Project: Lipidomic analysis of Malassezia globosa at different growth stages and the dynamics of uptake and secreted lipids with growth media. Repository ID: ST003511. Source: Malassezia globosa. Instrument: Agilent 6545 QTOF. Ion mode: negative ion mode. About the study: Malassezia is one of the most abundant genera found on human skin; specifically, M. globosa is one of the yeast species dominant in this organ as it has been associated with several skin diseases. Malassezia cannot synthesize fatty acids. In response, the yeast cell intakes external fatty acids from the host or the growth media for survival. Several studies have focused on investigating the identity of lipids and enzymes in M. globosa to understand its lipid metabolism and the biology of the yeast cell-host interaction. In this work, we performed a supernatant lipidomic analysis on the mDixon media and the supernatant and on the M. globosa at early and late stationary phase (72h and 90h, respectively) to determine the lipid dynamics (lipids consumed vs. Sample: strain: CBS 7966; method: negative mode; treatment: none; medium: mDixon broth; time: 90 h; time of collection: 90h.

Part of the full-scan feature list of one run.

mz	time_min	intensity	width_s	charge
136.891	23.72	9.0e2	2	-
500.310	23.72	9.6e2	32	-
559.312	23.73	1.1e3	5	-
501.307	23.73	1.5e3	4	-
163.003	23.74	9.2e2	29	-
190.019	23.77	1.6e3	16	-
462.313	23.77	1.4e3	17	-
559.321	23.77	1.1e3	3	-
294.182	23.77	1.1e3	15	-
414.311	23.78	1.3e3	9	-
161.005	23.78	9.7e2	3	-
460.333	23.79	9.6e2	6	-
542.320	23.79	9.4e2	30	-
261.004	23.79	1.8e3	4	-
444.322	23.79	1.5e3	7	-
260.008	23.79	1.4e3	3	-
117.000	23.79	1.2e3	5	-
165.001	23.80	1.5e3	6	-
241.057	23.80	1.5e3	6	-
275.057	23.80	1.9e3	6	-
144.052	23.80	1.8e3	7	-
191.016	23.80	1.7e3	9	-
431.301	23.80	1.6e3	8	-
166.042	23.80	1.2e3	4	-
1749.411	23.80	1.1e3	7	1
276.058	23.80	1.0e3	7	-
289.109	23.80	9.9e2	3	-
204.056	23.80	9.0e2	7	-
1212.290	23.80	8.7e2	3	2
797.615	23.80	8.7e2	4	-
177.001	23.81	1.2e3	6	-
709.649	23.81	9.8e2	17	-
1676.392	23.81	9.6e2	6	1
557.355	23.81	9.4e2	2	-
543.299	23.81	9.1e2	10	-
713.622	23.82	1.6e3	7	1
607.461	23.82	1.6e3	5	1
114.005	23.82	1.5e3	8	-
319.100	23.82	1.5e3	4	-
217.054	23.82	1.4e3	6	-
216.054	23.82	1.1e3	7	-
218.031	23.82	9.7e2	3	-
713.575	23.82	9.2e2	7	-
289.058	23.82	1.7e3	6	-
203.000	23.82	1.6e3	5	-
1603.372	23.82	1.5e3	8	-
313.218	23.82	1.4e3	7	-
318.105	23.82	1.4e3	4	-
1177.783	23.82	1.0e3	6	-
297.245	23.82	9.4e2	8	-
609.559	23.82	9.2e2	2	-
1647.983	23.82	8.7e2	13	-
225.027	23.83	1.8e3	3	-
264.056	23.83	1.6e3	4	-
242.177	23.83	1.2e3	8	-
173.061	23.83	1.1e3	7	-
305.103	23.83	1.0e3	3	-
1605.370	23.83	9.9e2	2	-
200.060	23.83	1.2e3	5	-
190.004	23.83	1.1e3	4	-
246.065	23.83	1.1e3	12	-
149.009	23.84	2.0e3	6	-
1753.412	23.84	1.7e3	7	1
1176.782	23.84	1.6e3	6	-
201.056	23.84	1.5e3	7	-
510.320	23.84	1.3e3	6	-
274.060	23.84	1.3e3	8	-
277.055	23.84	1.1e3	4	-
685.591	23.84	8.7e2	6	-
234.009	23.84	8.6e2	3	-
399.294	23.84	1.4e3	7	-
154.975	23.84	9.8e2	3	-
1602.375	23.85	1.1e3	9	-
414.326	23.85	1.0e3	5	-
156.014	23.85	9.7e2	18	-
303.055	23.85	8.7e2	10	-
298.049	23.85	1.4e3	7	-
1528.356	23.85	9.1e2	7	1
299.046	23.86	9.9e2	6	-
1952.478	23.87	1.5e3	4	1
372.068	23.87	1.5e3	8	-
564.348	23.87	8.7e2	11	-
487.363	23.88	1.9e3	13	-
224.029	23.88	1.7e3	8	-
157.012	23.88	1.4e3	8	-
202.002	23.88	1.2e3	10	-
448.316	23.88	9.4e2	12	-
1604.375	23.88	8.8e2	8	-
559.320	23.88	8.7e2	3	-
445.086	23.88	1.0e3	5	-
373.065	23.88	9.8e2	8	-
1817.396	23.89	9.5e2	3	1
1944.426	23.89	9.3e2	4	-
312.173	23.89	8.9e2	10	-
1869.437	23.89	1.1e3	5	1
721.455	23.90	1.1e3	5	-
203.016	23.91	1.2e3	5	-
204.056	23.91	1.0e3	4	-
414.330	23.93	1.2e3	2	-
490.324	23.94	1.0e3	8	-
757.629	23.95	1.1e3	4	-
157.015	23.96	1.2e3	7	-
118.900	23.97	9.9e2	6	-
255.234	23.99	1.1e3	14	-
475.316	23.99	1.1e3	4	-
163.004	24.00	9.0e2	16	-
532.321	24.01	9.1e2	11	-
503.323	24.02	1.1e3	6	-
487.363	24.03	1.9e3	5	-
501.308	24.03	1.7e3	9	-
558.315	24.03	1.1e3	2	-
542.319	24.03	9.4e2	15	-
257.937	24.05	1.1e3	5	-
559.324	24.05	1.1e3	2	-
490.315	24.05	1.0e3	5	-
142.924	24.06	1.0e3	2	-
146.012	24.06	9.6e2	11	-
505.317	24.06	9.6e2	3	-
572.312	24.06	9.3e2	8	-
756.627	24.07	1.5e3	17	-
443.319	24.08	1.2e3	2	-
1028.871	24.08	9.5e2	29	-
503.304	24.08	9.2e2	12	-
314.080	24.08	1.4e3	4	-
768.626	24.08	1.1e3	8	-
502.313	24.08	9.7e2	4	-
558.314	24.08	9.5e2	2	-
340.205	24.09	9.7e2	13	-
558.321	24.09	9.6e2	7	-
157.015	24.09	1.4e3	5	-
770.624	24.09	1.1e3	15	-
172.830	24.09	9.7e2	3	-
315.077	24.09	9.0e2	1	-
490.325	24.09	8.7e2	2	-
573.308	24.11	1.2e3	7	-
118.997	24.11	1.0e3	8	-
471.334	24.13	1.0e3	7	-
531.318	24.13	1.8e3	15	-
769.622	24.13	1.6e3	16	-
504.301	24.13	1.1e3	7	-
309.175	24.13	1.0e3	4	-
755.533	24.13	1.0e3	27	-
557.370	24.13	8.9e2	7	-
170.833	24.14	1.2e3	2	-
559.314	24.15	1.1e3	13	-
202.018	24.15	9.4e2	2	-
510.320	24.16	1.5e3	39	-
1678.392	24.17	1.5e3	13	-
1675.390	24.17	1.0e3	12	-
414.329	24.17	9.8e2	14	-
1680.392	24.18	1.3e3	4	-
200.059	24.18	1.3e3	6	-
448.317	24.18	1.2e3	12	-
391.103	24.18	9.7e2	3	-
305.104	24.18	1.6e3	4	-
1987.447	24.18	1.4e3	4	1
146.991	24.18	1.1e3	5	-
1889.413	24.18	8.7e2	5	1
190.005	24.19	1.9e3	4	-
117.000	24.19	1.6e3	2	-
216.054	24.19	1.5e3	3	-
304.107	24.19	1.1e3	3	-
247.062	24.19	1.1e3	7	-
288.112	24.19	9.6e2	5	-
201.056	24.19	2.0e3	5	-
289.110	24.19	1.7e3	4	-
303.055	24.19	1.7e3	3	-
277.054	24.19	1.5e3	5	-
373.065	24.19	1.5e3	6	-
530.468	24.19	1.2e3	5	-
404.102	24.19	1.1e3	5	-
1528.355	24.19	1.0e3	33	-
317.107	24.19	1.0e3	5	-
449.293	24.19	9.7e2	4	-
202.019	24.19	9.6e2	11	-
315.197	24.19	9.0e2	7	-
264.056	24.20	1.8e3	5	-
206.000	24.20	1.0e3	5	-
260.008	24.20	1.5e3	4	-
174.007	24.20	1.1e3	9	-
1939.423	24.20	8.9e2	7	-
714.625	24.20	8.8e2	9	-
374.110	24.20	8.8e2	4	-
165.001	24.21	1.9e3	8	-
1824.432	24.21	1.9e3	13	1
172.064	24.21	1.5e3	4	-
246.065	24.21	1.1e3	4	-
405.097	24.21	1.0e3	4	-
1828.429	24.21	1.4e3	12	-
608.464	24.21	9.9e2	8	-
299.259	24.21	9.3e2	3	-
173.061	24.22	1.9e3	4	-
428.272	24.22	1.9e3	10	-
202.001	24.22	1.6e3	3	-
444.353	24.22	9.3e2	21	-
493.340	24.23	1.0e3	10	-
297.244	24.23	9.7e2	6	-
399.312	24.23	1.6e3	8	-
136.892	24.23	1.3e3	8	-
1604.373	24.23	1.2e3	32	-
399.294	24.23	1.1e3	11	-
1754.408	24.23	1.0e3	32	-
1749.410	24.23	9.8e2	11	-
765.601	24.23	9.4e2	6	-
1827.430	24.24	1.9e3	13	-
1829.425	24.24	1.0e3	14	1
225.026	24.24	1.7e3	8	-
241.057	24.25	1.9e3	3	-
189.022	24.25	1.2e3	13	-
103.057	24.25	9.1e2	10	-
223.044	24.25	8.8e2	8	-
430.272	24.25	1.6e3	8	-
167.038	24.25	1.5e3	3	-
463.325	24.25	9.7e2	11	-
166.041	24.26	1.9e3	4	-
501.310	24.26	9.9e2	5	-
218.031	24.27	9.7e2	9	-
557.369	24.28	1.0e3	4	-
157.015	24.28	1.2e3	10	-
545.316	24.28	9.5e2	7	-
134.865	24.29	1.9e3	7	-
462.314	24.29	1.5e3	12	-
414.328	24.29	1.2e3	12	-
502.364	24.29	1.5e3	14	-
419.321	24.29	1.1e3	3	-
516.324	24.30	1.8e3	7	-
531.318	24.30	1.7e3	10	-
1605.371	24.31	9.9e2	15	-
713.622	24.31	1.6e3	13	-
412.312	24.31	1.5e3	14	-
462.332	24.31	1.0e3	4	-
428.307	24.32	1.5e3	5	-
755.625	24.33	1.9e3	9	1
557.347	24.33	1.0e3	4	-
573.310	24.33	9.5e2	9	-
1455.336	24.33	9.3e2	25	-
371.263	24.33	8.8e2	29	-
116.928	24.34	2.0e3	5	-
488.369	24.34	9.6e2	9	-
207.010	24.34	1.3e3	4	-
502.324	24.34	1.1e3	12	-
501.308	24.35	1.1e3	5	-
558.313	24.35	9.9e2	5	-
490.318	24.35	9.5e2	8	-
504.301	24.35	9.0e2	9	-
769.623	24.36	1.8e3	8	-
1053.889	24.36	1.7e3	4	1
503.304	24.36	9.5e2	12	-
1093.939	24.36	8.7e2	10	-
503.323	24.37	1.3e3	8	-
543.316	24.37	1.2e3	11	-
532.320	24.37	9.5e2	10	-
299.203	24.37	9.5e2	6	-
1988.458	24.37	9.3e2	3	1
321.210	24.37	9.1e2	4	-
1962.431	24.37	8.9e2	4	1
218.928	24.38	1.0e3	13	-
448.316	24.38	8.9e2	11	-
119.051	24.38	8.7e2	8	-
1991.454	24.38	1.1e3	3	1
486.365	24.39	1.0e3	5	-
236.106	24.39	8.8e2	5	-
305.104	24.40	1.8e3	4	-
219.027	24.40	9.0e2	5	-
289.108	24.41	1.8e3	3	-
174.008	24.41	1.4e3	4	-
404.103	24.41	1.3e3	5	-
373.115	24.41	1.1e3	1	-
308.041	24.41	8.7e2	4	-
607.460	24.41	2.0e3	6	-
216.054	24.41	1.5e3	3	-
288.112	24.41	1.4e3	4	-
117.000	24.41	1.3e3	3	-
383.318	24.41	1.1e3	6	-
374.111	24.41	1.1e3	4	-
747.618	24.41	1.1e3	34	-
543.444	24.41	9.9e2	18	-
261.004	24.41	9.6e2	3	-
230.050	24.41	9.5e2	5	-
915.600	24.41	9.2e2	7	-
146.991	24.41	9.1e2	4	-
297.154	24.41	9.0e2	9	-
1119.957	24.42	1.5e3	4	1
1177.785	24.42	1.4e3	7	-
317.107	24.42	1.4e3	5	-
374.109	24.42	1.1e3	3	-
403.106	24.42	1.0e3	5	-
219.067	24.42	1.0e3	2	-
276.058	24.42	2.0e3	3	-
303.055	24.42	1.8e3	5	-
190.004	24.43	1.7e3	5	-
260.008	24.43	9.4e2	7	-
147.009	24.44	2.0e3	5	-
185.011	24.44	1.3e3	3	-
263.058	24.44	1.2e3	6	-
375.109	24.44	1.1e3	4	-
132.995	24.44	1.0e3	8	-
714.627	24.44	1.0e3	7	-
405.099	24.44	1.0e3	5	-
390.105	24.44	1.0e3	5	-
1676.393	24.45	1.4e3	32	-
175.058	24.45	1.3e3	3	-
1602.374	24.45	1.2e3	19	-
685.546	24.45	1.1e3	10	-
443.300	24.45	1.0e3	16	-
177.001	24.45	9.7e2	14	-
161.005	24.45	8.6e2	11	-
1605.371	24.45	1.3e3	7	-
477.238	24.46	1.0e3	7	-
462.331	24.46	9.9e2	7	-
731.624	24.46	9.8e2	25	-
313.181	24.46	8.9e2	5	-
154.974	24.46	8.9e2	9	-
399.313	24.46	1.7e3	11	1
713.577	24.46	1.3e3	20	1
503.322	24.46	1.2e3	8	-
299.026	24.46	1.0e3	8	-
313.218	24.47	1.4e3	8	-
257.938	24.47	9.8e2	6	-
1601.373	24.47	9.5e2	17	-
460.333	24.47	1.5e3	5	-
1027.867	24.47	1.4e3	3	-
475.317	24.47	1.2e3	2	-
217.996	24.47	9.4e2	7	-
1752.410	24.49	1.6e3	36	1
202.019	24.49	1.2e3	4	-
1749.410	24.49	1.0e3	21	-
443.320	24.49	9.8e2	4	-
1826.430	24.50	2.0e3	32	-
413.309	24.50	2.0e3	7	-
567.381	24.50	1.7e3	24	-
373.065	24.50	1.5e3	4	-
294.182	24.50	1.1e3	9	-
755.624	24.50	1.4e3	4	-
531.317	24.50	1.3e3	6	1
1680.391	24.50	9.6e2	22	-
485.316	24.51	1.9e3	7	-
515.323	24.51	1.9e3	8	-
530.322	24.51	1.1e3	7	-
299.045	24.51	1.7e3	6	-
1529.354	24.51	1.1e3	32	1
559.312	24.51	1.0e3	5	-
501.305	24.51	8.7e2	4	-
234.027	24.51	8.7e2	5	-
765.605	24.51	8.6e2	9	-
457.322	24.52	1.7e3	3	-
488.368	24.52	8.8e2	6	-
414.311	24.53	1.9e3	3	-
756.628	24.53	1.3e3	3	-
1679.390	24.53	1.3e3	25	-
543.315	24.53	1.2e3	4	1
118.997	24.53	1.2e3	3	-
475.313	24.53	9.4e2	7	-
500.365	24.54	1.8e3	6	-
1603.373	24.54	1.3e3	24	-
490.323	24.54	1.0e3	7	-
428.307	24.54	1.0e3	8	-
206.013	24.54	9.0e2	3	-
502.324	24.54	1.1e3	4	-
335.013	24.54	1.1e3	6	-
189.021	24.55	1.2e3	5	-
445.085	24.55	1.1e3	7	-
431.034	24.55	9.8e2	17	-
454.292	24.55	1.8e3	16	-
129.020	24.55	1.8e3	3	-
953.664	24.55	1.3e3	9	-
384.251	24.55	9.0e2	13	-
529.319	24.55	8.6e2	11	-
241.058	24.56	1.9e3	20	-
764.602	24.56	1.7e3	19	-
399.293	24.56	1.2e3	8	-
175.056	24.56	1.1e3	7	-
129.053	24.56	1.1e3	3	-
449.294	24.56	9.3e2	4	-
303.055	24.56	1.6e3	7	-
128.001	24.56	1.6e3	5	-
161.063	24.56	1.0e3	3	-
405.098	24.56	9.7e2	5	-
231.047	24.56	8.7e2	4	-
190.004	24.57	2.0e3	4	-
172.064	24.57	1.4e3	4	-
200.059	24.57	1.3e3	5	-
755.537	24.57	9.6e2	3	-
305.104	24.57	1.8e3	4	-
156.014	24.57	1.3e3	4	-
202.002	24.57	1.3e3	7	-
278.054	24.57	1.0e3	2	-
164.004	24.57	9.4e2	3	-
292.056	24.58	1.5e3	3	-
289.108	24.58	1.4e3	3	-
403.105	24.58	1.0e3	4	-
390.105	24.58	9.7e2	4	-
107.013	24.58	9.4e2	4	-
251.056	24.58	8.8e2	2	-
357.986	24.58	8.6e2	3	-
216.054	24.59	1.7e3	6	-
161.005	24.59	1.2e3	4	-
495.300	24.59	1.1e3	7	-
132.996	24.59	9.3e2	5	-
161.043	24.59	8.6e2	4	-
